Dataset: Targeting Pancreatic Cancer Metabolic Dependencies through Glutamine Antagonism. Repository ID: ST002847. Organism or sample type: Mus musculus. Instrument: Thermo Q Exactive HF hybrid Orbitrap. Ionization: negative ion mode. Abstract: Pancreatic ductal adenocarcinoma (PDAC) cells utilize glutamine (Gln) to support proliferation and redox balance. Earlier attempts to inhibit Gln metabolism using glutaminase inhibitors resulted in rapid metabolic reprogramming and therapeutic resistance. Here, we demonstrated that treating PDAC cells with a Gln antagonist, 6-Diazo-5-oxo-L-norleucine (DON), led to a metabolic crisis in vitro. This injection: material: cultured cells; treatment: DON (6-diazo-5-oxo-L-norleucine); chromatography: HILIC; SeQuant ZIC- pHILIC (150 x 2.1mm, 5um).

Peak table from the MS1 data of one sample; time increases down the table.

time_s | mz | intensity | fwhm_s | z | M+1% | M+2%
848 | 258.945 | 9.5e4 | 12 | - | - | -
848 | 393.157 | 6.2e4 | 12 | - | - | -
848 | 653.039 | 5.7e4 | 10 | 1 | 20 | -
848 | 112.050 | 3.2e4 | 43 | - | - | -
849 | 276.006 | 1.8e5 | 21 | - | - | -
849 | 258.948 | 8.4e4 | 14 | - | - | -
849 | 122.001 | 6.9e4 | 9 | - | - | -
849 | 122.023 | 4.8e4 | 8 | - | - | -
849 | 78.092 | 4.7e4 | 13 | - | - | -
849 | 78.081 | 4.6e4 | 8 | - | - | -
849 | 317.098 | 4.1e4 | 13 | - | - | -
849 | 78.069 | 3.9e4 | 14 | - | - | -
849 | 181.013 | 3.3e4 | 19 | - | - | -
849 | 429.019 | 2.8e4 | 10 | - | - | -
849 | 121.980 | 2.7e4 | 19 | - | - | -
850 | 398.954 | 7.5e4 | 17 | - | - | -
850 | 122.000 | 7.1e4 | 8 | - | - | -
850 | 478.920 | 5.6e4 | 13 | - | - | -
850 | 78.069 | 4.4e4 | 5 | - | - | -
852 | 519.051 | 2.2e5 | 9 | 1 | 12 | 5
852 | 416.965 | 1.5e5 | 16 | 1 | 10 | -
852 | 378.980 | 7.7e4 | 14 | - | - | -
852 | 338.988 | 5.8e4 | 14 | - | - | -
852 | 199.000 | 5.6e4 | 13 | - | - | -
852 | 78.091 | 5.1e4 | 9 | - | - | -
852 | 78.080 | 4.5e4 | 5 | - | - | -
852 | 501.040 | 3.6e4 | 10 | - | - | -
852 | 300.978 | 3.2e4 | 16 | - | - | -
853 | 496.931 | 2.7e4 | 12 | - | - | -
854 | 94.996 | 7.1e4 | 8 | - | - | -
854 | 336.999 | 6.5e4 | 17 | - | - | -
854 | 476.957 | 5.4e4 | 14 | - | - | -
854 | 349.053 | 4.9e4 | 27 | - | - | -
854 | 78.067 | 4.2e4 | 9 | - | - | -
854 | 185.030 | 3.6e4 | 5 | - | - | -
854 | 476.931 | 3.1e4 | 13 | - | - | -
856 | 445.014 | 7.8e4 | 13 | 1 | 14 | -
856 | 380.944 | 6.1e4 | 14 | - | - | -
856 | 122.019 | 4.1e4 | 13 | - | - | -
856 | 78.090 | 3.8e4 | 9 | - | - | -
856 | 369.976 | 3.0e4 | 23 | - | - | -
857 | 429.086 | 2.2e5 | 14 | 1 | 12 | 10
857 | 275.088 | 1.9e5 | 12 | 1 | 12 | -
857 | 203.976 | 8.1e4 | 13 | - | - | -
857 | 121.997 | 6.2e4 | 10 | - | - | -
857 | 78.066 | 3.9e4 | 7 | - | - | -
858 | 96.952 | 1.3e5 | 12 | - | - | -
858 | 126.904 | 8.6e4 | 101 | - | - | -
858 | 256.909 | 3.2e4 | 44 | - | - | -
858 | 166.974 | 2.9e4 | 11 | - | - | -
860 | 96.986 | 2.1e5 | 23 | - | - | -
860 | 94.996 | 7.3e4 | 52 | - | - | -
860 | 185.030 | 5.8e4 | 17 | - | - | -
860 | 174.988 | 3.2e4 | 26 | - | - | -
860 | 254.986 | 2.7e4 | 35 | - | - | -
861 | 426.012 | 1.6e5 | 16 | 1 | 8 | -
861 | 505.987 | 1.2e5 | 40 | - | - | -
861 | 324.918 | 5.7e4 | 26 | - | - | -
861 | 368.058 | 4.7e4 | 10 | - | - | -
861 | 342.928 | 4.1e4 | 18 | - | - | -
862 | 244.952 | 7.9e4 | 19 | - | - | -
862 | 184.938 | 5.0e4 | 21 | - | - | -
862 | 121.975 | 3.9e4 | 13 | - | - | -
862 | 78.078 | 3.7e4 | 12 | - | - | -
863 | 296.869 | 2.0e5 | 37 | - | - | -
863 | 96.951 | 1.7e5 | 13 | - | - | -
863 | 276.894 | 5.2e4 | 31 | - | - | -
863 | 176.979 | 3.5e4 | 18 | - | - | -
865 | 132.867 | 1.7e5 | 21 | - | - | -
865 | 255.912 | 4.8e4 | 67 | - | - | -
865 | 157.122 | 2.7e4 | 41 | - | - | -
866 | 198.917 | 1.8e5 | 26 | - | - | -
866 | 374.846 | 7.8e4 | 26 | - | - | -
866 | 174.937 | 3.2e4 | 19 | - | - | -
866 | 315.878 | 3.2e4 | 44 | 1 | 28 | -
866 | 78.078 | 3.0e4 | 5 | - | - | -
867 | 114.055 | 3.5e4 | 26 | - | - | -
867 | 195.999 | 3.0e4 | 41 | - | - | -
868 | 261.072 | 1.7e5 | 10 | 1 | 8 | -
868 | 336.886 | 5.9e4 | 27 | - | - | -
868 | 175.946 | 3.0e4 | 27 | - | - | -
870 | 326.980 | 6.0e4 | 12 | - | - | -
870 | 121.996 | 5.0e4 | 5 | - | - | -
870 | 220.899 | 3.1e4 | 30 | - | - | -
870 | 78.077 | 2.9e4 | 5 | - | - | -
870 | 154.974 | 2.8e4 | 10 | - | - | -
871 | 96.951 | 1.7e5 | 13 | - | - | -
871 | 312.890 | 1.7e5 | 27 | - | - | -
871 | 78.945 | 1.1e5 | 32 | - | - | -
871 | 356.860 | 5.5e4 | 71 | - | - | -
871 | 282.962 | 3.9e4 | 15 | - | - | -
871 | 136.861 | 3.7e4 | 73 | - | - | -
871 | 166.974 | 2.8e4 | 31 | - | - | -
872 | 306.907 | 1.4e5 | 13 | - | - | -
872 | 157.122 | 3.2e4 | 84 | - | - | -
872 | 282.952 | 2.9e4 | 23 | - | - | -
874 | 118.950 | 5.2e4 | 71 | - | - | -
874 | 196.928 | 3.4e4 | 64 | - | - | -
874 | 78.078 | 3.0e4 | 22 | - | - | -
874 | 158.943 | 2.8e4 | 27 | - | - | -
875 | 135.970 | 9.3e4 | 57 | - | - | -
875 | 89.041 | 8.1e4 | 85 | - | - | -
875 | 370.978 | 6.4e4 | 13 | - | - | -
875 | 149.008 | 5.4e4 | 8 | - | - | -
875 | 235.912 | 4.2e4 | 30 | - | - | -
875 | 330.901 | 4.0e4 | 31 | - | - | -
875 | 174.989 | 3.1e4 | 21 | - | - | -
875 | 158.944 | 2.7e4 | 52 | - | - | -
875 | 238.910 | 2.7e4 | 41 | - | - | -
877 | 165.018 | 7.9e4 | 43 | - | - | -
877 | 172.957 | 6.2e4 | 36 | - | - | -
877 | 288.959 | 3.0e4 | 15 | - | - | -
877 | 78.077 | 3.0e4 | 7 | - | - | -
879 | 338.065 | 1.2e5 | 12 | 1 | 10 | -
879 | 146.045 | 1.1e5 | 6 | - | - | -
879 | 184.940 | 6.6e4 | 22 | - | - | -
879 | 149.008 | 5.8e4 | 13 | - | - | -
879 | 91.005 | 4.2e4 | 27 | - | - | -
879 | 340.939 | 3.9e4 | 31 | - | - | -
879 | 78.970 | 3.5e4 | 11 | - | - | -
879 | 190.035 | 3.1e4 | 20 | - | - | -
879 | 174.904 | 3.1e4 | 27 | - | - | -
880 | 294.879 | 5.5e4 | 30 | - | - | -
880 | 96.985 | 5.2e4 | 13 | - | - | -
880 | 121.996 | 4.3e4 | 14 | - | - | -
880 | 118.997 | 4.3e4 | 14 | - | - | -
881 | 114.055 | 3.5e4 | 38 | - | - | -
881 | 387.044 | 2.8e4 | 14 | - | - | -
882 | 78.089 | 2.9e4 | 8 | - | - | -
882 | 475.059 | 2.8e4 | 13 | - | - | -
884 | 184.940 | 3.4e4 | 7 | - | - | -
885 | 115.002 | 3.8e4 | 17 | - | - | -
887 | 134.864 | 1.3e5 | 47 | - | - | -
888 | 121.975 | 3.2e4 | 27 | - | - | -
889 | 82.953 | 3.7e4 | 70 | - | - | -
889 | 111.007 | 3.3e4 | 57 | - | - | -
889 | 272.088 | 2.9e4 | 21 | - | - | -
889 | 611.421 | 2.8e4 | 17 | - | - | -
891 | 121.997 | 3.9e4 | 10 | - | - | -
891 | 306.066 | 3.4e4 | 17 | 2 | 37 | -
893 | 572.145 | 8.3e4 | 19 | 1 | 22 | 9
893 | 633.125 | 8.0e4 | 18 | 1 | 26 | -
893 | 114.055 | 3.6e4 | 47 | - | - | -
893 | 304.060 | 2.9e4 | 17 | - | - | -
894 | 191.019 | 1.9e5 | 75 | - | - | -
894 | 318.093 | 4.4e4 | 17 | 1 | 16 | -
894 | 121.999 | 2.7e4 | 9 | - | - | -
895 | 305.570 | 1.4e5 | 14 | - | - | -
895 | 94.963 | 7.0e4 | 13 | - | - | -
895 | 96.985 | 5.8e4 | 9 | - | - | -
895 | 610.872 | 3.0e4 | 15 | - | - | -
898 | 243.061 | 1.0e5 | 11 | 1 | 10 | -
898 | 96.951 | 9.7e4 | 36 | - | - | -
898 | 121.996 | 4.0e4 | 7 | - | - | -
898 | 91.037 | 3.2e4 | 19 | - | - | -
898 | 96.977 | 2.9e4 | 5 | - | - | -
899 | 96.942 | 5.6e4 | 13 | - | - | -
899 | 588.073 | 4.6e4 | 17 | 1 | 23 | -
899 | 276.557 | 3.7e4 | 14 | - | - | -
899 | 535.083 | 3.2e4 | 38 | 2 | 44 | -
899 | 122.017 | 3.0e4 | 11 | - | - | -
899 | 165.040 | 3.0e4 | 19 | - | - | -
899 | 78.066 | 2.7e4 | 5 | - | - | -
901 | 94.962 | 6.8e4 | 11 | - | - | -
902 | 96.952 | 4.4e4 | 8 | - | - | -
902 | 121.972 | 2.7e4 | 6 | - | - | -
903 | 78.970 | 1.3e5 | 13 | - | - | -
903 | 94.996 | 6.9e4 | 13 | - | - | -
903 | 121.994 | 4.1e4 | 7 | - | - | -
905 | 89.042 | 7.4e4 | 28 | - | - | -
905 | 89.002 | 2.8e4 | 19 | - | - | -
906 | 322.929 | 1.0e5 | 12 | - | - | -
906 | 415.038 | 3.8e4 | 11 | - | - | -
906 | 352.967 | 3.2e4 | 13 | - | - | -
906 | 205.034 | 3.0e4 | 19 | - | - | -
907 | 156.935 | 1.0e5 | 13 | - | - | -
907 | 78.971 | 8.6e4 | 10 | - | - | -
907 | 96.976 | 6.0e4 | 48 | - | - | -
907 | 78.066 | 3.2e4 | 12 | - | - | -
907 | 122.019 | 3.2e4 | 25 | - | - | -
907 | 113.034 | 3.1e4 | 14 | - | - | -
907 | 118.950 | 3.0e4 | 16 | - | - | -
907 | 225.998 | 3.0e4 | 15 | - | - | -
909 | 148.964 | 1.9e5 | 9 | - | - | -
909 | 210.971 | 6.7e4 | 13 | - | - | -
909 | 306.907 | 3.9e4 | 16 | - | - | -
909 | 373.208 | 3.4e4 | 17 | 1 | 26 | -
910 | 228.920 | 1.0e5 | 15 | - | - | -
910 | 287.952 | 4.0e4 | 16 | - | - | -
910 | 324.918 | 4.0e4 | 15 | - | - | -
910 | 366.926 | 3.0e4 | 16 | - | - | -
911 | 78.945 | 1.3e5 | 12 | - | - | -
911 | 94.963 | 7.1e4 | 19 | - | - | -
911 | 166.935 | 6.0e4 | 13 | - | - | -
913 | 96.986 | 5.7e4 | 12 | - | - | -
913 | 345.023 | 3.4e4 | 15 | - | - | -
914 | 348.902 | 4.6e4 | 9 | - | - | -
915 | 194.935 | 1.6e5 | 5 | - | - | -
915 | 252.914 | 1.5e5 | 11 | - | - | -
915 | 273.001 | 1.5e5 | 12 | 1 | 7 | -
915 | 404.043 | 4.1e4 | 11 | - | - | -
915 | 336.877 | 3.0e4 | 11 | - | - | -
915 | 78.065 | 2.9e4 | 16 | - | - | -
917 | 254.903 | 1.7e5 | 30 | - | - | -
917 | 282.952 | 1.6e5 | 8 | - | - | -
917 | 216.918 | 1.3e5 | 8 | - | - | -
917 | 121.992 | 5.8e4 | 6 | - | - | -
917 | 122.015 | 4.2e4 | 19 | - | - | -
917 | 121.971 | 4.0e4 | 6 | - | - | -
917 | 78.065 | 3.6e4 | 27 | - | - | -
917 | 324.908 | 3.2e4 | 10 | - | - | -
918 | 79.956 | 1.5e5 | 6 | - | - | -
918 | 236.892 | 7.6e4 | 28 | - | - | -
918 | 175.936 | 6.2e4 | 20 | - | - | -
918 | 336.867 | 5.2e4 | 8 | - | - | -
920 | 122.017 | 6.9e4 | 5 | - | - | -
920 | 96.924 | 6.0e4 | 5 | - | - | -
920 | 174.894 | 5.1e4 | 26 | - | - | -
920 | 91.005 | 5.0e4 | 40 | - | - | -
920 | 78.088 | 4.9e4 | 5 | - | - | -
920 | 78.076 | 3.5e4 | 13 | - | - | -
920 | 157.123 | 3.4e4 | 45 | - | - | -
920 | 238.890 | 3.4e4 | 8 | - | - | -
920 | 216.850 | 3.2e4 | 4 | - | - | -
921 | 121.972 | 9.9e4 | 7 | - | - | -
921 | 308.047 | 7.2e4 | 24 | - | - | -
921 | 78.076 | 7.1e4 | 5 | - | - | -
921 | 121.993 | 6.7e4 | 5 | - | - | -
921 | 78.087 | 5.9e4 | 5 | - | - | -
921 | 216.830 | 4.1e4 | 99 | - | - | -
921 | 91.037 | 4.0e4 | 8 | - | - | -
921 | 174.979 | 3.6e4 | 5 | - | - | -
921 | 102.018 | 3.1e4 | 25 | - | - | -
922 | 121.995 | 1.2e5 | 8 | - | - | -
922 | 98.937 | 1.0e5 | 11 | - | - | -
922 | 78.089 | 8.8e4 | 8 | - | - | -
922 | 78.077 | 4.7e4 | 13 | - | - | -
922 | 78.099 | 3.3e4 | 11 | - | - | -
922 | 130.087 | 2.7e4 | 15 | - | - | -
923 | 121.973 | 9.2e4 | 8 | - | - | -
923 | 78.088 | 9.1e4 | 5 | - | - | -
923 | 78.077 | 8.6e4 | 6 | - | - | -
923 | 78.065 | 7.9e4 | 8 | - | - | -
923 | 122.018 | 7.7e4 | 9 | - | - | -
923 | 78.054 | 2.9e4 | 5 | - | - | -
923 | 198.926 | 2.8e4 | 12 | - | - | -
923 | 122.040 | 2.7e4 | 21 | - | - | -
925 | 218.904 | 1.2e5 | 18 | - | - | -
925 | 254.893 | 1.0e5 | 13 | - | - | -
925 | 121.996 | 9.5e4 | 5 | - | - | -
925 | 78.066 | 7.5e4 | 9 | - | - | -
925 | 338.853 | 4.3e4 | 16 | - | - | -
925 | 294.885 | 3.7e4 | 20 | - | - | -
925 | 122.004 | 3.3e4 | 16 | - | - | -
925 | 78.054 | 2.9e4 | 11 | - | - | -
925 | 78.084 | 2.8e4 | 8 | - | - | -
925 | 122.006 | 2.8e4 | 11 | - | - | -
926 | 195.926 | 2.1e5 | 15 | - | - | -
926 | 98.972 | 1.2e5 | 7 | - | - | -
926 | 456.806 | 1.0e5 | 16 | - | - | -
926 | 78.067 | 8.6e4 | 5 | - | - | -
926 | 122.021 | 7.6e4 | 7 | - | - | -
926 | 78.090 | 7.4e4 | 5 | - | - | -
926 | 121.977 | 5.7e4 | 8 | - | - | -
926 | 91.036 | 5.3e4 | 10 | - | - | -
926 | 196.973 | 4.7e4 | 12 | - | - | -
926 | 114.900 | 4.3e4 | 55 | - | - | -
926 | 406.014 | 3.8e4 | 13 | - | - | -
926 | 576.755 | 3.1e4 | 10 | - | - | -
926 | 121.951 | 2.9e4 | 20 | - | - | -
927 | 236.882 | 1.9e5 | 15 | - | - | -
927 | 121.998 | 1.2e5 | 9 | - | - | -
927 | 121.976 | 8.0e4 | 7 | - | - | -
927 | 78.090 | 7.3e4 | 5 | - | - | -
927 | 78.079 | 5.7e4 | 7 | - | - | -
927 | 78.066 | 4.2e4 | 22 | - | - | -
927 | 352.831 | 3.9e4 | 16 | - | - | -
927 | 78.092 | 3.6e4 | 9 | - | - | -
927 | 196.971 | 3.3e4 | 16 | - | - | -
927 | 96.668 | 3.2e4 | 17 | - | - | -
927 | 334.869 | 3.0e4 | 7 | - | - | -
927 | 122.043 | 2.7e4 | 9 | - | - | -
929 | 96.733 | 9.6e4 | 9 | - | - | -
929 | 97.185 | 8.9e4 | 9 | - | - | -
929 | 121.975 | 8.5e4 | 8 | - | - | -
929 | 78.078 | 8.0e4 | 14 | - | - | -
929 | 314.876 | 5.5e4 | 13 | - | - | -
929 | 232.882 | 5.4e4 | 21 | - | - | -
929 | 216.851 | 3.5e4 | 13 | - | - | -
929 | 194.285 | 3.3e4 | 9 | - | - | -
929 | 78.085 | 3.1e4 | 12 | - | - | -
929 | 122.008 | 3.1e4 | 18 | - | - | -
929 | 195.572 | 3.0e4 | 9 | - | - | -
929 | 97.251 | 2.7e4 | 12 | - | - | -
929 | 78.055 | 2.7e4 | 14 | - | - | -
929 | 472.780 | 2.7e4 | 12 | - | - | -
929 | 305.248 | 2.7e4 | 12 | - | - | -
930 | 98.937 | 8.8e4 | 16 | - | - | -
930 | 78.090 | 8.6e4 | 8 | - | - | -
930 | 78.067 | 8.2e4 | 7 | - | - | -
930 | 122.002 | 5.2e4 | 7 | - | - | -
930 | 91.005 | 5.1e4 | 13 | - | - | -
930 | 93.018 | 4.9e4 | 37 | - | - | -
930 | 78.080 | 4.1e4 | 9 | - | - | -
930 | 78.078 | 3.8e4 | 10 | - | - | -
930 | 78.092 | 3.6e4 | 7 | - | - | -
930 | 78.101 | 3.6e4 | 9 | - | - | -
930 | 78.069 | 3.5e4 | 10 | - | - | -
930 | 156.925 | 3.1e4 | 26 | - | - | -
930 | 78.081 | 2.9e4 | 18 | - | - | -
930 | 216.852 | 2.8e4 | 8 | - | - | -
931 | 121.997 | 1.4e5 | 9 | - | - | -
931 | 122.019 | 8.0e4 | 9 | - | - | -
931 | 487.983 | 5.4e4 | 13 | - | - | -
931 | 179.055 | 4.7e4 | 43 | - | - | -
931 | 290.967 | 3.8e4 | 10 | - | - | -
931 | 199.169 | 3.3e4 | 18 | - | - | -
932 | 96.977 | 2.2e5 | 16 | - | - | -
932 | 91.037 | 4.3e4 | 5 | - | - | -
934 | 121.999 | 9.0e4 | 9 | - | - | -
934 | 78.079 | 5.8e4 | 6 | - | - | -
934 | 78.068 | 5.6e4 | 4 | - | - | -
934 | 122.021 | 3.7e4 | 10 | - | - | -
934 | 165.019 | 3.3e4 | 17 | - | - | -
934 | 156.926 | 2.8e4 | 29 | - | - | -
935 | 336.867 | 6.8e4 | 8 | - | - | -
935 | 175.936 | 6.1e4 | 17 | - | - | -
935 | 238.890 | 3.9e4 | 12 | - | - | -
936 | 216.918 | 1.3e5 | 13 | - | - | -
936 | 133.013 | 4.5e4 | 23 | - | - | -
936 | 78.088 | 4.2e4 | 5 | - | - | -
936 | 238.900 | 3.7e4 | 13 | - | - | -
936 | 314.869 | 3.4e4 | 14 | - | - | -
938 | 282.952 | 1.2e5 | 10 | - | - | -
938 | 80.964 | 9.8e4 | 8 | - | - | -
938 | 352.958 | 5.0e4 | 8 | - | - | -
938 | 78.065 | 4.1e4 | 6 | - | - | -
938 | 78.076 | 4.0e4 | 6 | - | - | -
938 | 122.016 | 3.9e4 | 9 | - | - | -
938 | 336.877 | 3.8e4 | 12 | - | - | -
939 | 442.015 | 1.4e5 | 25 | - | - | -
939 | 270.924 | 6.1e4 | 13 | - | - | -
939 | 121.993 | 4.8e4 | 8 | - | - | -
939 | 174.979 | 4.4e4 | 13 | - | - | -
939 | 330.891 | 3.8e4 | 13 | - | - | -
940 | 254.990 | 6.7e4 | 12 | - | - | -
940 | 604.068 | 6.4e4 | 17 | 1 | 15 | -
940 | 404.043 | 4.8e4 | 21 | - | - | -
940 | 288.949 | 4.2e4 | 18 | - | - | -
940 | 174.895 | 4.2e4 | 29 | - | - | -
940 | 121.028 | 3.3e4 | 6 | - | - | -
943 | 348.902 | 8.3e4 | 16 | 1 | 14 | -
944 | 94.963 | 7.6e4 | 20 | - | - | -
944 | 96.950 | 7.4e4 | 9 | - | - | -
944 | 91.005 | 4.4e4 | 20 | - | - | -
944 | 78.078 | 2.8e4 | 7 | - | - | -
945 | 80.964 | 1.1e5 | 8 | - | - | -
945 | 165.018 | 6.6e4 | 16 | - | - | -
945 | 226.941 | 5.3e4 | 23 | - | - | -
945 | 121.997 | 3.8e4 | 7 | - | - | -
947 | 134.864 | 1.3e5 | 45 | - | - | -
947 | 133.013 | 8.0e4 | 68 | - | - | -
947 | 179.056 | 4.5e4 | 26 | - | - | -
947 | 175.024 | 4.0e4 | 7 | - | - | -
948 | 94.996 | 7.3e4 | 37 | - | - | -
948 | 96.985 | 6.1e4 | 7 | - | - | -
948 | 78.971 | 4.7e4 | 17 | - | - | -
948 | 91.036 | 4.5e4 | 22 | - | - | -
948 | 174.987 | 2.8e4 | 22 | - | - | -
950 | 80.964 | 1.0e5 | 8 | - | - | -
950 | 314.879 | 7.6e4 | 45 | - | - | -
950 | 78.090 | 2.8e4 | 15 | - | - | -
951 | 132.867 | 1.7e5 | 103 | - | - | -
951 | 175.024 | 3.7e4 | 10 | - | - | -
951 | 296.869 | 3.1e4 | 46 | - | - | -
951 | 174.905 | 2.8e4 | 15 | - | - | -
951 | 286.067 | 2.7e4 | 14 | - | - | -
952 | 236.902 | 1.5e5 | 46 | - | - | -
952 | 472.975 | 1.1e5 | 49 | - | - | -
952 | 89.042 | 7.9e4 | 38 | - | - | -
952 | 121.997 | 4.4e4 | 16 | - | - | -
952 | 304.077 | 4.0e4 | 15 | - | - | -
952 | 393.009 | 3.6e4 | 40 | - | - | -
953 | 158.943 | 4.0e4 | 17 | - | - | -
953 | 122.020 | 3.2e4 | 16 | - | - | -
953 | 114.055 | 2.8e4 | 13 | - | - | -
955 | 194.946 | 1.6e5 | 43 | - | - | -
955 | 154.946 | 6.9e4 | 18 | - | - | -
955 | 482.960 | 4.5e4 | 43 | - | - | -
955 | 205.034 | 4.3e4 | 29 | - | - | -
955 | 78.079 | 3.1e4 | 14 | - | - | -
955 | 112.011 | 2.9e4 | 7 | - | - | -
955 | 78.068 | 2.8e4 | 5 | - | - | -
955 | 169.097 | 2.7e4 | 18 | - | - | -
956 | 94.996 | 7.2e4 | 13 | - | - | -
956 | 390.114 | 6.6e4 | 13 | 1 | 17 | -
956 | 121.974 | 3.4e4 | 11 | - | - | -
958 | 87.008 | 9.7e4 | 12 | - | - | -
958 | 78.088 | 3.2e4 | 8 | - | - | -
958 | 78.077 | 3.1e4 | 13 | - | - | -
